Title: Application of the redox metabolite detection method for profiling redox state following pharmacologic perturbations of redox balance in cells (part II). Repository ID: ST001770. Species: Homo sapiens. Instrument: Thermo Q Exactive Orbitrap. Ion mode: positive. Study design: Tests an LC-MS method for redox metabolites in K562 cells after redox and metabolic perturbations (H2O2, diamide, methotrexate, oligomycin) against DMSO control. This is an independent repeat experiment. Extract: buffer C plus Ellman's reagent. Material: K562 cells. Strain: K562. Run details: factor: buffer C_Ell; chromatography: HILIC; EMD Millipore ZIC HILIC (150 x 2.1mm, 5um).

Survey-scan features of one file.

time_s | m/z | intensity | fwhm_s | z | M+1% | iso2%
1139 | 697.320 | 2.8e5 | 19 | - | - | -
1139 | 784.745 | 2.8e5 | 11 | - | - | -
1139 | 128.964 | 2.6e5 | 11 | - | - | -
1139 | 644.338 | 2.4e5 | 11 | - | - | -
1139 | 635.320 | 2.4e5 | 13 | - | - | -
1139 | 708.311 | 2.3e5 | 15 | - | - | -
1139 | 778.827 | 2.0e5 | 21 | - | - | -
1139 | 157.083 | 2.0e5 | 30 | - | - | -
1139 | 73.196 | 1.9e5 | 11 | - | - | -
1139 | 70.754 | 1.9e5 | 21 | - | - | -
1139 | 633.849 | 1.9e5 | 17 | - | - | -
1139 | 792.293 | 1.6e5 | 13 | - | - | -
1139 | 77.642 | 1.3e5 | 17 | - | - | -
1139 | 235.012 | 1.2e5 | 13 | - | - | -
1139 | 425.287 | 1.2e5 | 13 | - | - | -
1139 | 442.899 | 1.2e5 | 9 | - | - | -
1139 | 80.085 | 1.1e5 | 11 | - | - | -
1139 | 89.417 | 9.7e4 | 13 | - | - | -
1141 | 413.859 | 9.6e5 | 19 | - | - | -
1141 | 594.802 | 7.9e5 | 21 | - | - | -
1141 | 687.800 | 7.7e5 | 21 | - | - | -
1141 | 425.867 | 5.9e5 | 21 | - | - | -
1141 | 875.774 | 5.8e5 | 21 | - | - | -
1141 | 884.793 | 5.2e5 | 21 | - | - | -
1141 | 625.800 | 5.1e5 | 9 | - | - | -
1141 | 694.846 | 4.5e5 | 26 | - | - | -
1141 | 917.765 | 4.2e5 | 26 | - | - | -
1141 | 762.764 | 3.9e5 | 23 | - | - | -
1141 | 170.950 | 2.9e5 | 23 | - | - | -
1141 | 447.347 | 2.8e5 | 23 | - | - | -
1141 | 526.831 | 2.3e5 | 21 | - | - | -
1141 | 948.763 | 2.3e5 | 19 | - | - | -
1141 | 834.285 | 2.0e5 | 13 | - | - | -
1141 | 475.872 | 1.8e5 | 11 | - | - | -
1141 | 961.727 | 1.8e5 | 11 | - | - | -
1141 | 307.895 | 1.6e5 | 11 | - | - | -
1141 | 719.302 | 1.6e5 | 11 | - | - | -
1141 | 298.922 | 1.6e5 | 23 | - | - | -
1141 | 317.915 | 1.6e5 | 23 | - | - | -
1141 | 739.311 | 1.5e5 | 11 | - | - | -
1141 | 128.940 | 1.4e5 | 11 | - | - | -
1141 | 129.154 | 1.3e5 | 11 | - | - | -
1143 | 848.719 | 4.6e5 | 21 | - | - | -
1143 | 610.864 | 4.3e5 | 26 | - | - | -
1143 | 128.962 | 2.7e5 | 24 | - | - | -
1143 | 783.775 | 2.5e5 | 21 | - | - | -
1143 | 527.885 | 2.3e5 | 17 | - | - | -
1143 | 128.970 | 2.2e5 | 13 | - | - | -
1143 | 758.818 | 2.0e5 | 19 | - | - | -
1143 | 845.274 | 1.9e5 | 15 | - | - | -
1143 | 616.813 | 1.6e5 | 19 | - | - | -
1143 | 235.080 | 1.5e5 | 15 | - | - | -
1143 | 466.886 | 1.3e5 | 21 | - | - | -
1145 | 212.032 | 9.4e5 | 36 | - | - | -
1145 | 166.975 | 3.2e5 | 38 | - | - | -
1145 | 378.878 | 1.2e5 | 17 | - | - | -
1148 | 374.857 | 1.9e5 | 11 | - | - | -
1148 | 296.051 | 1.7e5 | 13 | - | - | -
1148 | 252.025 | 1.7e5 | 34 | - | - | -
1148 | 686.283 | 1.6e5 | 19 | - | - | -
1150 | 72.081 | 2.9e5 | 26 | - | - | -
1150 | 582.272 | 2.2e5 | 30 | - | - | -
1150 | 343.645 | 1.9e5 | 45 | - | - | -
1150 | 707.262 | 1.8e5 | 19 | 1 | 32 | -
1150 | 164.930 | 1.7e5 | 28 | - | - | -
1150 | 256.058 | 1.6e5 | 19 | - | - | -
1150 | 286.927 | 1.4e5 | 21 | - | - | -
1150 | 730.246 | 1.2e5 | 15 | - | - | -
1150 | 186.912 | 1.1e5 | 19 | - | - | -
1150 | 142.948 | 1.0e5 | 24 | - | - | -
1150 | 128.966 | 9.5e4 | 11 | - | - | -
1150 | 686.329 | 8.4e4 | 9 | - | - | -
1150 | 217.104 | 8.2e4 | 11 | - | - | -
1150 | 140.068 | 7.8e4 | 9 | - | - | -
1150 | 414.849 | 7.5e4 | 17 | - | - | -
1150 | 444.850 | 5.5e4 | 13 | - | - | -
1152 | 140.971 | 2.4e5 | 34 | - | - | -
1152 | 268.893 | 1.3e5 | 21 | - | - | -
1152 | 332.868 | 7.0e4 | 11 | - | - | -
1152 | 186.944 | 6.7e4 | 15 | - | - | -
1154 | 128.960 | 4.8e5 | 30 | - | - | -
1154 | 729.244 | 3.5e5 | 22 | - | - | -
1154 | 365.126 | 2.0e5 | 15 | - | - | -
1154 | 202.921 | 1.7e5 | 24 | - | - | -
1154 | 162.929 | 1.1e5 | 22 | - | - | -
1154 | 376.117 | 6.1e4 | 11 | - | - | -
1156 | 685.280 | 4.0e5 | 24 | - | - | -
1156 | 700.765 | 8.2e4 | 11 | - | - | -
1156 | 206.943 | 6.9e4 | 17 | - | - | -
1158 | 180.964 | 1.8e5 | 30 | - | - | -
1158 | 128.949 | 1.8e5 | 9 | - | - | -
1158 | 261.120 | 7.9e4 | 20 | - | - | -
1161 | 127.039 | 5.6e4 | 11 | - | - | -
1161 | 97.991 | 5.6e4 | 26 | - | - | -
1163 | 129.138 | 8.7e5 | 65 | 1 | 8 | -
1163 | 652.765 | 1.1e5 | 9 | - | - | -
1163 | 608.776 | 1.0e5 | 9 | - | - | -
1163 | 228.006 | 5.4e4 | 11 | - | - | -
1165 | 290.883 | 9.8e5 | 9 | - | - | -
1165 | 343.144 | 7.1e5 | 41 | - | - | -
1165 | 356.855 | 6.2e5 | 9 | - | - | -
1165 | 396.848 | 5.3e5 | 9 | - | - | -
1165 | 462.819 | 3.5e5 | 9 | - | - | -
1165 | 568.783 | 2.6e5 | 9 | - | - | -
1165 | 502.812 | 2.2e5 | 9 | - | - | -
1165 | 334.873 | 1.8e5 | 9 | - | - | -
1165 | 418.856 | 1.5e5 | 9 | - | - | -
1165 | 440.838 | 1.3e5 | 9 | - | - | -
1165 | 224.912 | 9.4e4 | 9 | - | - | -
1165 | 546.801 | 8.0e4 | 9 | - | - | -
1165 | 252.889 | 7.8e4 | 9 | - | - | -
1165 | 312.891 | 7.1e4 | 9 | - | - | -
1165 | 268.901 | 6.3e4 | 9 | - | - | -
1165 | 146.159 | 5.1e4 | 17 | - | - | -
1167 | 306.857 | 6.4e5 | 9 | - | - | -
1167 | 184.920 | 6.3e5 | 11 | - | - | -
1167 | 372.829 | 4.7e5 | 9 | - | - | -
1167 | 412.822 | 3.8e5 | 9 | - | - | -
1167 | 350.847 | 1.5e5 | 9 | - | - | -
1167 | 84.911 | 9.8e4 | 22 | - | - | -
1167 | 139.112 | 4.9e4 | 26 | - | - | -
1169 | 266.865 | 9.9e5 | 9 | - | - | -
1169 | 322.831 | 5.3e5 | 11 | - | - | -
1169 | 388.803 | 2.9e5 | 9 | - | - | -
1169 | 366.821 | 1.4e5 | 9 | - | - | -
1169 | 268.863 | 1.4e5 | 9 | - | - | -
1169 | 324.829 | 1.0e5 | 9 | - | - | -
1171 | 200.894 | 6.7e5 | 13 | - | - | -
1171 | 284.837 | 2.6e5 | 13 | - | - | -
1171 | 404.777 | 2.3e5 | 9 | - | - | -
1171 | 460.744 | 1.2e5 | 9 | - | - | -
1171 | 202.892 | 9.4e4 | 13 | - | - | -
1174 | 78.956 | 7.4e5 | 22 | - | - | -
1174 | 338.805 | 5.3e5 | 13 | - | - | -
1174 | 420.751 | 2.6e5 | 13 | - | - | -
1174 | 382.795 | 2.3e5 | 15 | - | - | -
1174 | 476.717 | 1.7e5 | 11 | - | - | -
1174 | 340.803 | 1.6e5 | 11 | - | - | -
1174 | 482.752 | 1.4e5 | 13 | - | - | -
1174 | 520.708 | 1.3e5 | 11 | - | - | -
1174 | 422.749 | 9.7e4 | 15 | - | - | -
1174 | 544.752 | 9.6e4 | 13 | - | - | -
1174 | 582.707 | 8.7e4 | 13 | - | - | -
1174 | 344.839 | 8.6e4 | 13 | - | - | -
1174 | 160.908 | 8.4e4 | 13 | - | - | -
1174 | 644.708 | 8.2e4 | 9 | - | - | -
1174 | 720.618 | 8.1e4 | 11 | - | - | -
1174 | 444.795 | 8.0e4 | 13 | - | - | -
1174 | 606.752 | 7.7e4 | 11 | - | - | -
1174 | 478.716 | 7.4e4 | 9 | - | - | -
1174 | 384.793 | 6.6e4 | 13 | - | - | -
1174 | 80.954 | 6.2e4 | 17 | - | - | -
1174 | 784.616 | 4.9e4 | 9 | - | - | -
1176 | 218.865 | 3.5e5 | 22 | - | - | -
1176 | 558.663 | 1.4e5 | 15 | - | - | -
1176 | 682.662 | 8.8e4 | 9 | - | - | -
1176 | 560.661 | 8.7e4 | 11 | - | - | -
1176 | 302.809 | 8.4e4 | 20 | - | - | -
1176 | 782.618 | 8.4e4 | 11 | - | - | -
1176 | 262.855 | 8.4e4 | 20 | - | - | -
1176 | 620.663 | 7.7e4 | 9 | - | - | -
1176 | 674.592 | 6.6e4 | 30 | - | - | -
1176 | 820.573 | 5.7e4 | 9 | - | - | -
1176 | 658.617 | 5.3e4 | 11 | - | - | -
1178 | 354.779 | 9.4e5 | 20 | - | - | -
1178 | 398.769 | 5.9e5 | 20 | - | - | -
1178 | 436.725 | 4.6e5 | 20 | - | - | -
1178 | 260.857 | 3.6e5 | 17 | - | - | -
1178 | 356.777 | 3.5e5 | 20 | - | - | -
1178 | 360.813 | 2.8e5 | 20 | - | - | -
1178 | 536.682 | 2.4e5 | 22 | - | - | -
1178 | 400.767 | 2.2e5 | 20 | - | - | -
1178 | 438.723 | 2.1e5 | 20 | - | - | -
1178 | 574.637 | 2.0e5 | 30 | - | - | -
1178 | 176.882 | 1.9e5 | 13 | - | - | -
1178 | 492.691 | 1.8e5 | 24 | - | - | -
1178 | 698.636 | 1.5e5 | 20 | - | - | -
1178 | 636.637 | 1.5e5 | 17 | - | - | -
1178 | 119.085 | 1.5e5 | 91 | - | - | -
1178 | 576.635 | 1.3e5 | 24 | - | - | -
1178 | 662.680 | 1.2e5 | 20 | - | - | -
1178 | 800.591 | 1.2e5 | 15 | - | - | -
1178 | 624.723 | 8.8e4 | 20 | - | - | -
1178 | 762.636 | 8.8e4 | 17 | - | - | -
1178 | 774.548 | 7.7e4 | 26 | - | - | -
1178 | 638.635 | 6.5e4 | 35 | - | - | -
1178 | 900.547 | 6.4e4 | 24 | - | - | -
1178 | 522.770 | 6.2e4 | 9 | - | - | -
1178 | 936.504 | 6.0e4 | 13 | - | - | -
1178 | 744.662 | 5.2e4 | 9 | - | - | -
1178 | 322.857 | 4.9e4 | 20 | - | - | -
1180 | 332.161 | 6.5e5 | 35 | 1 | 19 | -
1180 | 243.980 | 5.0e5 | 33 | - | - | -
1180 | 614.654 | 3.2e5 | 22 | - | - | -
1180 | 560.725 | 3.0e5 | 20 | - | - | -
1180 | 460.769 | 3.0e5 | 20 | - | - | -
1180 | 498.726 | 3.0e5 | 22 | - | - | -
1180 | 318.783 | 2.7e5 | 22 | - | - | -
1180 | 198.923 | 2.3e5 | 35 | - | - | -
1180 | 438.787 | 2.3e5 | 17 | - | - | -
